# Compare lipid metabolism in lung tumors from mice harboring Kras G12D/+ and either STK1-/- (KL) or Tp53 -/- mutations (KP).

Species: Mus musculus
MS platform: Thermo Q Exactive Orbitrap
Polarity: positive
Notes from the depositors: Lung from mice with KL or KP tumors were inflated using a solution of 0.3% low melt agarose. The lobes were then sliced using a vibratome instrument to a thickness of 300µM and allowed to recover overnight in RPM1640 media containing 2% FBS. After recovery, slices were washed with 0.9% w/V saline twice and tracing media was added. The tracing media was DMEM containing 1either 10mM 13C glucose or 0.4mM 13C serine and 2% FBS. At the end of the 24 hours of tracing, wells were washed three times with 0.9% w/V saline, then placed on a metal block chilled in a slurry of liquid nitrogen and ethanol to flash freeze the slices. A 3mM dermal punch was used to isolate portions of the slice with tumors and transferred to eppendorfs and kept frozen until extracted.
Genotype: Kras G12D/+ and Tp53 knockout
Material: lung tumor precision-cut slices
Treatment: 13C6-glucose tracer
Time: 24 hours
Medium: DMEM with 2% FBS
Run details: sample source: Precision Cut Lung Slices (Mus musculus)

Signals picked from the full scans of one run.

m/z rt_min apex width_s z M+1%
566.544 10.71 1.2e6 6 1 37
771.553 10.71 1.2e6 5 1 30
715.654 10.71 1.1e6 21 1 43
928.814 10.71 1.1e6 25 - -
609.468 10.71 6.8e5 6 1 41
664.490 10.71 6.8e5 6 - -
724.510 10.71 6.6e5 6 - -
909.588 10.72 1.9e6 6 1 54
753.574 10.72 1.4e6 5 1 56
913.602 10.72 1.0e6 5 1 43
636.546 10.72 9.1e5 10 1 56
638.553 10.72 8.5e5 10 1 47
906.578 10.72 7.1e5 5 1 57
791.532 10.72 6.8e5 5 - -
774.563 10.73 6.3e6 12 1 49
746.532 10.73 2.3e6 6 1 41
777.573 10.73 2.1e6 12 1 45
807.548 10.73 1.8e6 10 1 44
805.542 10.73 1.1e6 12 - -
634.539 10.73 1.0e6 10 1 48
750.565 10.73 9.3e5 5 - -
1742.056 10.73 9.1e5 4 1 81
634.480 10.74 1.2e6 5 1 35
828.538 10.74 6.4e5 16 - -
779.525 10.74 2.4e6 15 - -
616.560 10.74 1.0e6 8 1 32
606.526 10.74 9.3e5 5 - -
814.560 10.74 8.6e5 5 - -
884.590 10.74 8.2e5 9 - -
735.500 10.74 6.5e5 15 - -
885.589 10.75 3.4e6 6 1 51
729.516 10.75 2.3e6 7 1 45
857.515 10.75 2.2e6 6 - -
612.546 10.75 2.1e6 6 1 47
610.539 10.75 1.9e6 6 1 53
737.511 10.75 1.7e6 5 1 31
861.589 10.75 1.6e6 5 1 34
889.602 10.75 1.5e6 5 1 53
844.561 10.75 1.5e6 5 1 41
1697.068 10.75 1.4e6 4 1 82
1721.067 10.75 1.3e6 5 1 62
1718.057 10.75 1.2e6 6 1 101
797.532 10.75 7.9e5 5 - -
607.530 10.75 7.6e5 6 - -
848.576 10.75 7.5e5 5 - -
615.556 10.75 7.5e5 5 - -
868.562 10.76 3.0e6 6 1 49
1184.770 10.76 2.4e6 6 1 74
804.539 10.76 2.2e6 12 - -
773.616 10.76 1.8e6 10 - -
882.580 10.76 1.8e6 6 1 66
755.521 10.76 1.7e6 6 1 53
608.533 10.76 1.4e6 6 1 62
872.576 10.76 1.2e6 6 1 50
1694.058 10.76 1.2e6 4 1 113
773.531 10.76 1.1e6 5 1 54
767.595 10.76 1.1e6 6 1 56
888.574 10.76 1.0e6 4 1 64
853.539 10.76 9.7e5 5 - -
885.810 10.76 9.1e5 48 - -
713.543 10.76 8.6e5 8 1 44
893.615 10.76 7.7e5 7 - -
776.748 10.76 7.0e5 19 1 61
881.514 10.77 2.7e6 7 1 49
866.556 10.77 1.1e6 5 1 79
555.292 10.77 6.5e5 7 - -
920.770 10.78 5.6e6 49 1 69
900.801 10.78 5.2e6 59 1 63
647.422 10.78 3.1e6 5 1 44
512.467 10.78 3.0e6 7 1 36
657.234 10.78 2.5e6 6 - -
614.553 10.78 2.0e6 6 - -
800.580 10.78 1.4e6 9 - -
734.496 10.78 1.4e6 11 - -
1243.752 10.78 1.3e6 4 1 55
858.518 10.78 1.0e6 7 - -
959.524 10.78 1.0e6 5 2 113
893.674 10.78 9.9e5 6 1 67
930.790 10.78 7.6e5 30 - -
709.530 10.78 7.3e5 7 - -
927.811 10.79 3.6e6 54 - -
925.805 10.79 3.0e6 55 - -
665.432 10.79 1.3e6 4 1 47
735.574 10.79 9.5e5 9 1 52
764.589 10.79 7.9e5 6 1 36
774.620 10.79 7.2e5 11 - -
856.775 10.79 6.7e5 36 - -
682.459 10.79 6.5e5 5 - -
726.506 10.80 2.6e6 14 - -
733.570 10.80 6.7e5 5 - -
537.487 10.81 8.4e5 5 - -
795.516 10.81 5.2e6 4 1 46
801.536 10.81 1.5e6 5 1 45
815.552 10.81 1.3e6 4 1 39
817.498 10.81 7.8e5 4 - -
818.563 10.82 4.0e6 4 1 34
929.585 10.82 1.4e6 5 1 45
922.776 10.82 1.4e6 38 - -
727.510 10.82 1.1e6 13 - -
828.596 10.82 6.9e5 4 1 69
